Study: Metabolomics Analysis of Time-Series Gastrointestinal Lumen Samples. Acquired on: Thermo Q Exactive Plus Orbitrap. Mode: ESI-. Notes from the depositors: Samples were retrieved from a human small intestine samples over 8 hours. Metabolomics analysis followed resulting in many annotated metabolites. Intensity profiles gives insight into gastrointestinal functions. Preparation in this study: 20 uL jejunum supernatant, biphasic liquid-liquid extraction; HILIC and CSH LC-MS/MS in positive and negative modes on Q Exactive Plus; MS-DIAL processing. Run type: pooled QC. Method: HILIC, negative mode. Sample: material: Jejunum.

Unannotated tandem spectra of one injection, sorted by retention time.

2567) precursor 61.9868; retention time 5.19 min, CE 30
mz = [61.9868];
intensity = [999];

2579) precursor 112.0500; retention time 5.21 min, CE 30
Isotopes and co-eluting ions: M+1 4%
mz = [78.9219, 104.1360, 109.1356, 112.0499];
intensity = [59, 68, 55, 999];

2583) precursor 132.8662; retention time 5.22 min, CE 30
mz = [83.9316, 132.8661];
intensity = [9, 999];

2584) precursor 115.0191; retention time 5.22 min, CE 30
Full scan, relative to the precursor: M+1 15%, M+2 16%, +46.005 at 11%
mz = [64.0898, 90.9502, 101.0876, 115.0191];
intensity = [53, 40, 48, 999];

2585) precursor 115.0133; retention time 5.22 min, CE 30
mz = [71.9983, 109.0258];
intensity = [999, 867];

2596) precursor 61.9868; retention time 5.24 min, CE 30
mz = [61.9867];
intensity = [999];

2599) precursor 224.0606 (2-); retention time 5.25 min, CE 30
mz = [57.7869, 64.3588, 74.8289, 81.8591, 96.9584, 143.5011, 197.1347, 224.0605, 267.6308, 313.9811, 351.1624, 352.1707];
intensity = [17, 17, 17, 17, 863, 17, 89, 999, 23, 18, 228, 21];

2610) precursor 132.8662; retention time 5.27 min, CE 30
mz = [115.0190, 132.8662];
intensity = [9, 999];

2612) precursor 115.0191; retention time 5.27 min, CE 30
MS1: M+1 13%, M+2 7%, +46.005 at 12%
mz = [78.4309, 103.6616, 115.0193];
intensity = [69, 64, 999];

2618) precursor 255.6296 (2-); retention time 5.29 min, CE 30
mz = [54.8818, 56.4286, 65.3261, 74.0231, 88.2893, 96.9586, 106.2766, 130.1158, 152.2443, 219.8439, 240.5189, 255.6296, 437.2355, 437.2990, 438.2378];
intensity = [11, 10, 12, 701, 11, 126, 13, 11, 10, 129, 11, 999, 385, 20, 54];

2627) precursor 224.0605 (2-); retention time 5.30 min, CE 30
mz = [55.7439, 56.4827, 64.6860, 78.8117, 80.4437, 86.4292, 87.9474, 96.9585, 167.7340, 224.0605, 249.7991, 351.1621];
intensity = [19, 17, 18, 19, 18, 19, 20, 668, 19, 999, 19, 207];

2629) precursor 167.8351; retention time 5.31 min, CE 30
mz = [50.6206, 81.7068, 112.6022, 132.8662, 167.8351];
intensity = [14, 15, 16, 999, 245];

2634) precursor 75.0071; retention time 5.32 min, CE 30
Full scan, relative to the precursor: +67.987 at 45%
mz = [53.0521, 62.7856, 68.9743, 75.0072];
intensity = [144, 179, 177, 999];

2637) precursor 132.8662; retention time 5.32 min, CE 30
mz = [103.0124, 117.9931, 132.8662];
intensity = [7, 9, 999];

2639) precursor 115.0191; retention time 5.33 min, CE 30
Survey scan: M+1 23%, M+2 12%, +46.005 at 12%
mz = [52.3175, 59.8441, 75.0323, 115.0188];
intensity = [89, 85, 95, 999];

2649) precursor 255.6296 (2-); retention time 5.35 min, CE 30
mz = [66.8112, 74.0231, 90.0992, 96.9584, 99.2257, 123.0546, 124.1446, 126.9194, 140.9057, 142.9474, 200.6571, 255.6296, 437.2345, 438.2368];
intensity = [18, 733, 18, 178, 21, 30, 18, 19, 18, 21, 21, 999, 420, 43];

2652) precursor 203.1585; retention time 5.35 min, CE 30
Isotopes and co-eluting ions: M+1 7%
mz = [56.2751, 68.3980, 88.4473, 102.3911, 129.0354, 168.6711];
intensity = [875, 921, 859, 999, 981, 970];

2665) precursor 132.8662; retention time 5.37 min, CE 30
mz = [75.0068, 132.8662];
intensity = [16, 999];

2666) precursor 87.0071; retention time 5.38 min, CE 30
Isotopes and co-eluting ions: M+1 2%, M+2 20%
mz = [82.0854, 87.0072];
intensity = [390, 999];

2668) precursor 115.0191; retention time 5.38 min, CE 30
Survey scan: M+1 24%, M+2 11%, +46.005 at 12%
mz = [53.6272, 115.0193];
intensity = [80, 999];

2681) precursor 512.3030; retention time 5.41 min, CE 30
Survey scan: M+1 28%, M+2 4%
mz = [56.9219, 56.9253, 74.0232, 96.9586, 128.0731, 197.1274, 432.3103, 432.3714, 512.3060];
intensity = [34, 9, 39, 22, 12, 23, 136, 6, 999];

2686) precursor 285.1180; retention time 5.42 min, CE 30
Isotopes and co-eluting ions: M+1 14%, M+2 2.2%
mz = [50.2249, 50.9062, 51.3948, 64.4242, 79.6235, 89.0229, 144.1004, 153.7720, 200.5886];
intensity = [35, 34, 36, 34, 46, 999, 35, 40, 68];

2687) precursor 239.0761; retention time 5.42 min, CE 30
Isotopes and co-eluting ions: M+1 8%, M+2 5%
mz = [95.4937, 107.1532, 137.9198, 219.0662];
intensity = [250, 239, 231, 999];

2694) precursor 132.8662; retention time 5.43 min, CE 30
mz = [62.0256, 75.0072, 96.9394, 132.8662];
intensity = [7, 14, 6, 999];

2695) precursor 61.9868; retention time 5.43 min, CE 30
mz = [52.9688, 61.9867];
intensity = [5, 999];

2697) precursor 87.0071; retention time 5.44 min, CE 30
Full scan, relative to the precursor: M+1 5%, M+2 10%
mz = [67.2100, 74.6683, 87.0071];
intensity = [179, 162, 999];

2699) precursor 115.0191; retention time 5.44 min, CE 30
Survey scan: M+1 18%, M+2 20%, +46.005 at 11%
mz = [53.4599, 57.2623, 59.2550, 66.1783, 88.5181, 115.0190];
intensity = [88, 90, 87, 87, 91, 999];

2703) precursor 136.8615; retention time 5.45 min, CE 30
mz = [78.8946, 136.8611];
intensity = [17, 999];

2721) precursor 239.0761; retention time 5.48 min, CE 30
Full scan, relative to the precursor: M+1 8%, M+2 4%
mz = [83.0243, 107.9822, 219.0668, 223.0276];
intensity = [556, 560, 999, 989];

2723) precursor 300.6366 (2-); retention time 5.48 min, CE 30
mz = [96.9584, 97.6528, 150.2293, 185.3664, 227.1189, 300.6363, 427.3521, 594.6329];
intensity = [24, 12, 12, 13, 14, 999, 15, 15];

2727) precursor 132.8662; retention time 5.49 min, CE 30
mz = [62.8889, 132.8662];
intensity = [8, 999];

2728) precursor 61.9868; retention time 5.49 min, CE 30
mz = [55.4603, 61.9867];
intensity = [11, 999];

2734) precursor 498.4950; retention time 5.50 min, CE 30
mz = [55.3645, 55.3679];
intensity = [999, 378];

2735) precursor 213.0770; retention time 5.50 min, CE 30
mz = [63.9608, 64.9686, 92.0487, 93.0524, 113.9041, 136.0420, 142.0031, 147.0996, 149.1152, 157.0147, 197.2270, 213.0769];
intensity = [54, 131, 10, 14, 10, 17, 17, 43, 99, 10, 77, 999];

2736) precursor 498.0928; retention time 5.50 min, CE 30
mz = [498.0625, 498.2874, 498.4250, 498.4611];
intensity = [5, 999, 7, 11];

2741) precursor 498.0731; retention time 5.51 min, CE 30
mz = [498.0654, 498.2876, 498.4244, 498.4601];
intensity = [5, 999, 7, 9];

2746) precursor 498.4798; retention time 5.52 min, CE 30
mz = [498.1178, 498.1537, 498.2876, 498.4246, 498.4642];
intensity = [6, 5, 999, 6, 8];

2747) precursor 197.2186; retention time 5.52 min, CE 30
mz = [74.6603, 121.0672];
intensity = [941, 999];

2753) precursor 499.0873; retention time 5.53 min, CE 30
mz = [124.8306];
intensity = [999];

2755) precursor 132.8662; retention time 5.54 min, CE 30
mz = [81.0657, 86.9997, 132.8662];
intensity = [15, 14, 999];

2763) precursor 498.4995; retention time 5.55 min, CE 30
mz = [498.1150, 498.2876, 498.4624, 498.5073];
intensity = [7, 999, 6, 5];

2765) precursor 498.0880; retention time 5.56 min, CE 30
mz = [197.2178];
intensity = [999];

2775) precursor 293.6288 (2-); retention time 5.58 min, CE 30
mz = [59.9953, 73.4057, 78.7863, 79.9555, 84.3751, 95.3954, 96.9583, 197.5646, 229.5628, 233.5333, 243.8547, 293.6289, 361.2742];
intensity = [6, 10, 7, 6, 6, 6, 24, 6, 6, 6, 6, 999, 7];

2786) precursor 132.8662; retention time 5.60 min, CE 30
mz = [51.9377, 82.2273, 104.3451, 132.8661];
intensity = [8, 11, 11, 999];

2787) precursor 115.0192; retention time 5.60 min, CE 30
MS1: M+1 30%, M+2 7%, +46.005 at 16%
mz = [51.5107, 85.2399, 89.9798, 115.0197];
intensity = [125, 115, 130, 999];

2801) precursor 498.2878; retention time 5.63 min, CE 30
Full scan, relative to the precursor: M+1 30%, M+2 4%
mz = [197.2144, 498.2876];
intensity = [9, 999];

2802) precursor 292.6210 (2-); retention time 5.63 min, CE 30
mz = [51.0051, 60.6114, 61.4287, 96.9228, 96.9585, 151.4987, 186.2816, 245.8396, 292.6212, 427.6344, 488.2798];
intensity = [13, 10, 10, 10, 24, 12, 12, 11, 999, 11, 12];

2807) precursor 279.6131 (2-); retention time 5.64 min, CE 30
mz = [69.9015, 69.9059, 96.9585, 197.3738, 279.6131, 462.2665, 463.2728];
intensity = [10, 6, 379, 19, 999, 191, 25];

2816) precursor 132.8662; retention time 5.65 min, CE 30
mz = [128.0780, 132.8662];
intensity = [9, 999];

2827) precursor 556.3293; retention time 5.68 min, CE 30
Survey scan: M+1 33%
mz = [139.0776, 139.0913, 556.3292];
intensity = [12, 7, 999];

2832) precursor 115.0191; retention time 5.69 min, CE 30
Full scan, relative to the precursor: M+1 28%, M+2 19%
mz = [60.4721, 60.4754, 63.0951, 111.0865, 115.0192];
intensity = [162, 149, 152, 141, 999];

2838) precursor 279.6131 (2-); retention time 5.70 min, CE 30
mz = [51.3626, 58.1593, 69.9019, 69.9056, 96.9585, 197.3662, 200.9258, 236.9032, 271.5381, 279.6132, 322.4640, 462.2672, 463.2690];
intensity = [6, 5, 7, 5, 284, 33, 25, 6, 5, 999, 5, 151, 12];

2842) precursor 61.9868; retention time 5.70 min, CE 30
mz = [61.9868];
intensity = [999];

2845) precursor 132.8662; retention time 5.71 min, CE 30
mz = [105.0069, 132.8662];
intensity = [10, 999];

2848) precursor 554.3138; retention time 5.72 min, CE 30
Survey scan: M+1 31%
mz = [61.5897, 61.5935, 554.3139];
intensity = [34, 12, 999];

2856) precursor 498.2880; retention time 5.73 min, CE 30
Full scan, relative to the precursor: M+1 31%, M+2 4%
mz = [55.3646, 498.2877];
intensity = [32, 999];

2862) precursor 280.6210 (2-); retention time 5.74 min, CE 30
mz = [57.2181, 64.7056, 66.8816, 96.9584, 99.0071, 117.5559, 163.5209, 199.3560, 220.8539, 280.6207, 334.3193, 464.2813];
intensity = [11, 10, 11, 215, 13, 11, 11, 26, 11, 999, 12, 102];

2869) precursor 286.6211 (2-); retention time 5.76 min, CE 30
mz = [63.8534, 71.0449, 77.5395, 79.8214, 79.9557, 82.1333, 84.1095, 90.2039, 96.9583, 127.1962, 286.6209, 407.3573, 476.2833];
intensity = [9, 9, 9, 9, 8, 8, 8, 8, 120, 9, 999, 11, 58];

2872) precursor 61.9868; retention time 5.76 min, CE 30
mz = [61.9868];
intensity = [999];

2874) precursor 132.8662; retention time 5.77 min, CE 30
mz = [72.9914, 75.0071, 122.0169, 132.8661];
intensity = [20, 19, 8, 999];
